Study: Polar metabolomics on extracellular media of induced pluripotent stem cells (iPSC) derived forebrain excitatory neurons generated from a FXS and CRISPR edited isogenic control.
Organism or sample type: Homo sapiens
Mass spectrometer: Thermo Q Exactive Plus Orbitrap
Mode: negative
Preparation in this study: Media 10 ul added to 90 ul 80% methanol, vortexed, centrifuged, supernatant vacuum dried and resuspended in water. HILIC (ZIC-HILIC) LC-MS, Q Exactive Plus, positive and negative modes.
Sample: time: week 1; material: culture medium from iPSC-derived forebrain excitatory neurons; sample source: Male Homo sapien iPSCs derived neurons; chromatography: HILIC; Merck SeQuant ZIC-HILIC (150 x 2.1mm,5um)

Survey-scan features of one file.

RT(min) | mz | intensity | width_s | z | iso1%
6.84 | 76.969 | 7.1e5 | 9 | - | -
6.87 | 106.040 | 5.7e6 | 9 | - | -
6.87 | 122.975 | 5.8e5 | 20 | - | -
6.87 | 115.052 | 3.5e5 | 7 | - | -
6.87 | 204.089 | 3.1e5 | 130 | - | -
6.89 | 114.055 | 8.1e7 | 14 | 1 | 6
6.89 | 130.086 | 6.1e6 | 75 | - | -
6.89 | 237.124 | 9.0e5 | 43 | - | -
6.89 | 152.001 | 3.2e5 | 30 | - | -
6.89 | 170.996 | 3.0e5 | 85 | - | -
6.91 | 202.048 | 4.9e5 | 19 | 1 | 10
6.94 | 180.066 | 8.7e6 | 14 | 1 | 11
6.94 | 94.979 | 2.5e6 | 42 | - | -
6.94 | 114.051 | 4.6e5 | 7 | - | -
6.94 | 186.086 | 4.2e5 | 14 | - | -
6.94 | 265.044 | 2.9e5 | 10 | - | -
6.96 | 383.123 | 6.6e5 | 11 | 1 | 27
6.96 | 419.155 | 4.7e5 | 13 | 1 | 20
6.96 | 301.077 | 6.9e5 | 16 | - | -
6.98 | 216.099 | 2.1e7 | 17 | 1 | 9
6.98 | 115.058 | 3.2e6 | 6 | - | -
6.98 | 198.088 | 4.0e5 | 17 | - | -
6.98 | 112.039 | 3.7e5 | 16 | - | -
7.01 | 107.035 | 5.5e6 | 10 | - | -
7.01 | 132.056 | 2.5e6 | 4 | - | -
7.01 | 145.051 | 2.2e6 | 10 | - | -
7.01 | 109.040 | 2.1e6 | 13 | - | -
7.01 | 131.035 | 1.7e6 | 10 | 1 | 6
7.01 | 91.029 | 1.2e6 | 10 | - | -
7.01 | 118.040 | 1.1e6 | 9 | 1 | 6
7.01 | 157.051 | 1.1e6 | 10 | - | -
7.01 | 171.067 | 9.9e5 | 10 | 1 | 12
7.01 | 148.051 | 9.6e5 | 10 | - | -
7.01 | 130.040 | 9.5e5 | 10 | - | -
7.01 | 120.056 | 9.5e5 | 10 | - | -
7.01 | 122.035 | 9.2e5 | 10 | - | -
7.01 | 133.051 | 8.0e5 | 13 | - | -
7.01 | 136.050 | 8.0e5 | 6 | - | -
7.01 | 92.024 | 7.5e5 | 14 | - | -
7.01 | 90.008 | 7.2e5 | 9 | - | -
7.01 | 150.066 | 5.5e5 | 10 | - | -
7.01 | 175.062 | 5.4e5 | 10 | - | -
7.01 | 93.008 | 4.7e5 | 10 | - | -
7.01 | 198.078 | 4.3e5 | 10 | - | -
7.01 | 160.051 | 3.8e5 | 9 | - | -
7.01 | 146.071 | 3.6e5 | 10 | - | -
7.01 | 119.024 | 3.2e5 | 10 | - | -
7.01 | 116.024 | 3.1e5 | 9 | - | -
7.01 | 146.035 | 3.0e5 | 10 | - | -
7.03 | 455.188 | 5.2e5 | 11 | 1 | 19
7.03 | 93.033 | 5.1e5 | 290 | - | -
7.03 | 154.098 | 2.8e5 | 14 | - | -
7.10 | 238.081 | 2.9e5 | 16 | - | -
7.15 | 132.056 | 1.2e6 | 6 | - | -
7.18 | 166.053 | 7.4e5 | 16 | - | -
7.20 | 121.028 | 2.7e5 | 242 | - | -
7.22 | 89.023 | 9.0e5 | 10 | - | -
7.25 | 132.056 | 1.2e6 | 12 | - | -
7.27 | 135.029 | 1.8e6 | 13 | 1 | 5
7.27 | 166.053 | 8.7e5 | 10 | - | -
7.27 | 76.969 | 6.1e5 | 17 | - | -
7.30 | 122.975 | 3.4e5 | 14 | - | -
7.44 | 89.023 | 7.8e5 | 12 | - | -
7.54 | 80.915 | 6.0e5 | 16 | - | -
7.54 | 94.924 | 6.0e5 | 9 | - | -
7.54 | 78.918 | 5.4e5 | 13 | - | -
7.54 | 134.894 | 4.7e5 | 25 | - | -
7.54 | 293.176 | 3.4e5 | 22 | 1 | 19
7.56 | 89.023 | 8.3e5 | 10 | 1 | 4
7.56 | 295.097 | 3.2e5 | 10 | 1 | 11
7.56 | 132.867 | 3.0e5 | 32 | - | -
7.59 | 208.934 | 1.6e6 | 17 | - | -
7.59 | 210.931 | 6.5e5 | 17 | - | -
7.59 | 330.919 | 3.4e5 | 14 | - | -
7.59 | 312.909 | 3.3e5 | 13 | 1 | 27
7.61 | 378.152 | 1.0e6 | 9 | 1 | 15
7.63 | 292.104 | 5.8e6 | 10 | 1 | 12
7.63 | 106.040 | 5.0e6 | 16 | - | -
7.63 | 132.056 | 1.5e6 | 17 | - | -
7.63 | 94.924 | 1.0e6 | 6 | - | -
7.63 | 131.035 | 9.9e5 | 10 | 1 | 7
7.63 | 130.040 | 6.9e5 | 10 | 1 | 5
7.63 | 118.040 | 6.1e5 | 16 | - | -
7.63 | 148.051 | 5.5e5 | 10 | - | -
7.63 | 133.051 | 5.2e5 | 14 | - | -
7.63 | 136.051 | 4.2e5 | 12 | - | -
7.63 | 129.892 | 4.1e5 | 7 | - | -
7.63 | 90.008 | 4.1e5 | 30 | - | -
7.63 | 147.067 | 3.5e5 | 10 | - | -
7.63 | 168.831 | 3.4e5 | 14 | - | -
7.63 | 175.062 | 3.3e5 | 10 | - | -
7.64 | 232.924 | 8.5e5 | 13 | - | -
7.64 | 286.912 | 7.2e5 | 13 | - | -
7.66 | 96.968 | 1.5e6 | 16 | - | -
7.66 | 92.927 | 1.4e6 | 16 | - | -
7.66 | 98.966 | 5.9e5 | 17 | - | -
7.66 | 144.869 | 4.2e5 | 10 | - | -
7.66 | 112.039 | 3.0e5 | 120 | - | -
7.66 | 155.910 | 2.9e5 | 16 | - | -
7.66 | 288.909 | 3.1e5 | 13 | - | -
